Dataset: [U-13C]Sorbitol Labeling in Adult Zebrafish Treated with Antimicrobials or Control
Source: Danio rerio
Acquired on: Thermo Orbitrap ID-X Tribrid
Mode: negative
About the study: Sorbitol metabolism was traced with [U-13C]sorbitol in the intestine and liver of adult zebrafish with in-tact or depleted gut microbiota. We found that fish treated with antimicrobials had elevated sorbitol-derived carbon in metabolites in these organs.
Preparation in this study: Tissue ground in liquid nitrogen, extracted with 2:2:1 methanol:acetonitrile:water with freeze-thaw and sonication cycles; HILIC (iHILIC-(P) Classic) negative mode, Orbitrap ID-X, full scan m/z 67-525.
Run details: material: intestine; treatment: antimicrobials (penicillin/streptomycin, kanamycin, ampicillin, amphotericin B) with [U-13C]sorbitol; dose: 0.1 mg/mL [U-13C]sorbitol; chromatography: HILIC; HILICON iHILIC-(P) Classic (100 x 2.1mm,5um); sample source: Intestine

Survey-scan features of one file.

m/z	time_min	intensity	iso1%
116.929	13.07	3.3e3	-
103.040	13.08	3.0e4	-
124.041	13.08	4.5e3	-
151.043	13.08	4.0e3	19
88.041	13.08	3.8e3	-
147.946	13.09	1.3e4	-
143.991	13.09	9.8e3	-
82.041	13.09	4.0e3	-
131.035	13.10	6.4e3	-
171.102	13.10	3.5e3	-
341.025	13.10	3.5e3	-
275.088	13.11	4.0e3	-
114.936	13.12	3.5e4	2
78.959	13.13	1.6e4	-
119.037	13.13	1.3e4	-
135.045	13.13	3.3e3	-
94.981	13.14	7.2e4	-
87.009	13.14	9.3e3	-
243.009	13.15	7.6e3	-
168.981	13.15	3.7e3	-
75.009	13.16	6.9e3	-
83.025	13.17	1.8e4	-
112.999	13.17	7.1e3	-
182.989	13.18	1.1e5	-
78.959	13.18	1.4e4	-
216.981	13.18	4.2e3	-
124.041	13.18	3.3e3	-
101.061	13.19	3.7e3	-
162.940	13.19	3.5e3	-
96.970	13.20	5.3e4	-
118.993	13.21	4.9e3	-
73.030	13.22	2.6e4	-
75.009	13.23	3.5e3	-
89.025	13.24	1.2e5	-
96.970	13.25	3.4e4	-
125.900	13.25	2.6e4	-
120.039	13.25	1.1e4	-
186.125	13.25	3.5e3	-
283.266	13.26	3.5e3	-
94.981	13.27	3.5e4	-
160.949	13.27	3.5e3	-
89.025	13.28	9.7e4	-
156.986	13.28	2.5e4	-
173.009	13.28	4.5e3	-
236.861	13.28	3.3e3	-
156.986	13.29	2.1e4	-
99.007	13.29	3.5e3	-
114.980	13.31	1.8e4	-
114.981	13.32	7.1e3	-
252.892	13.32	3.2e3	-
78.959	13.33	1.3e4	-
94.981	13.33	4.3e3	-
180.030	13.35	1.6e4	-
426.023	13.35	8.3e3	-
157.998	13.35	3.6e3	-
158.994	13.36	4.2e4	-
310.935	13.36	3.7e4	-
505.989	13.36	3.3e4	10
78.959	13.36	2.7e4	-
158.970	13.36	1.9e4	-
294.903	13.36	1.7e4	-
543.945	13.36	9.1e3	10
392.881	13.36	8.2e3	-
157.026	13.36	5.8e3	-
179.046	13.36	4.1e3	-
156.987	13.36	4.5e4	-
159.965	13.36	3.8e3	-
180.032	13.37	4.6e3	-
490.858	13.37	3.7e3	-
156.993	13.38	1.2e5	-
78.959	13.38	3.2e4	-
408.912	13.38	1.1e4	11
293.487	13.38	3.2e3	-
174.959	13.40	4.6e4	-
256.966	13.40	1.6e4	-
354.943	13.40	1.3e4	11
296.901	13.40	3.7e3	-
314.980	13.40	3.3e3	-
311.938	13.40	3.3e3	-
78.959	13.41	9.2e4	-
450.922	13.42	1.3e4	16
217.005	13.42	1.2e4	-
408.867	13.43	9.3e4	-
352.946	13.43	8.9e4	8
506.844	13.43	2.0e4	11
410.865	13.43	1.6e4	-
312.932	13.43	6.5e3	-
214.919	13.43	6.3e3	-
142.975	13.43	1.9e4	-
212.907	13.43	1.2e4	-
213.916	13.43	7.5e3	-
212.957	13.43	6.1e3	-
348.846	13.43	5.2e3	-
123.903	13.43	4.9e3	-
73.030	13.43	4.9e3	-
255.973	13.43	3.8e3	-
410.910	13.43	3.7e3	-
308.903	13.44	3.7e3	-
428.831	13.45	1.1e4	-
256.968	13.45	8.5e3	-
446.823	13.45	8.1e3	-
508.842	13.45	5.6e3	-
283.264	13.45	4.2e3	-
351.924	13.45	3.9e3	-
452.921	13.45	3.8e3	-
159.966	13.45	3.8e3	-
88.988	13.45	3.8e3	-
426.833	13.46	6.9e4	-
464.789	13.46	4.4e4	-
184.985	13.46	1.1e4	-
466.786	13.46	7.9e3	-
308.900	13.46	6.9e3	-
255.971	13.46	6.3e3	-
160.993	13.46	4.9e3	-
147.947	13.46	3.6e3	-
564.764	13.46	3.6e3	-
194.946	13.46	3.2e3	-
256.961	13.47	1.0e4	-
562.766	13.47	8.0e3	-
184.987	13.47	5.5e3	-
290.890	13.47	4.8e3	-
222.941	13.47	4.8e3	-
410.847	13.47	4.4e3	-
430.849	13.47	3.8e3	-
73.029	13.47	1.1e4	-
173.424	13.47	9.3e3	-
354.925	13.47	7.9e3	-
132.946	13.47	7.2e3	-
68.996	13.47	5.2e3	-
564.842	13.47	4.2e3	-
544.800	13.47	3.9e3	-
248.889	13.47	3.2e3	-
158.991	13.48	7.6e3	-
409.870	13.48	4.6e3	-
143.970	13.48	3.6e3	-
258.945	13.48	3.4e3	-
256.949	13.49	1.3e4	-
274.932	13.49	9.0e3	-
162.940	13.49	5.0e3	-
293.176	13.49	4.6e3	-
394.891	13.49	4.6e3	-
97.977	13.49	4.4e3	-
286.845	13.49	3.4e3	-
68.996	13.50	6.4e3	-
117.019	13.50	5.4e3	-
212.919	13.50	1.6e4	-
330.870	13.50	8.8e3	-
78.959	13.51	9.9e4	-
194.937	13.51	2.9e4	-
448.815	13.51	1.6e4	-
294.960	13.51	1.1e4	-
490.870	13.51	7.0e3	-
87.009	13.51	5.7e3	-
201.027	13.51	5.2e3	-
434.949	13.51	5.1e3	-
278.931	13.51	4.3e3	-
121.031	13.51	4.2e3	-
114.937	13.51	3.7e3	-
202.079	13.51	3.7e3	-
158.995	13.52	4.0e4	-
174.964	13.52	2.9e4	-
336.971	13.52	2.2e4	9
348.836	13.52	1.9e4	-
310.882	13.52	1.7e4	-
256.947	13.52	1.5e4	-
194.939	13.52	1.5e4	-
173.423	13.52	8.3e3	-
116.071	13.52	7.9e3	-
386.792	13.52	5.8e3	-
278.929	13.52	5.6e3	-
125.900	13.52	5.5e3	-
392.938	13.52	4.0e3	-
352.925	13.52	4.0e3	-
101.025	13.52	3.9e3	-
310.880	13.53	2.0e4	-
294.963	13.53	7.9e3	-
232.893	13.53	7.7e3	-
158.950	13.53	6.0e3	-
332.872	13.53	4.4e3	-
117.020	13.53	3.5e3	-
392.893	13.53	3.2e4	-
98.956	13.53	2.4e4	-
292.914	13.53	5.1e3	-
98.964	13.53	3.3e3	-
272.924	13.54	5.4e4	-
212.918	13.54	1.5e4	-
174.965	13.54	1.5e4	-
79.957	13.54	1.0e4	-
212.919	13.54	8.8e3	-
174.974	13.54	6.9e3	-
232.895	13.54	6.2e3	-
174.940	13.54	5.4e3	-
546.792	13.54	3.8e3	-
338.969	13.54	3.6e3	-
113.000	13.54	3.2e3	-
78.959	13.55	7.6e4	-
89.025	13.55	1.9e4	-
174.967	13.55	1.2e4	-
75.009	13.55	4.6e3	-
194.928	13.55	4.2e3	-
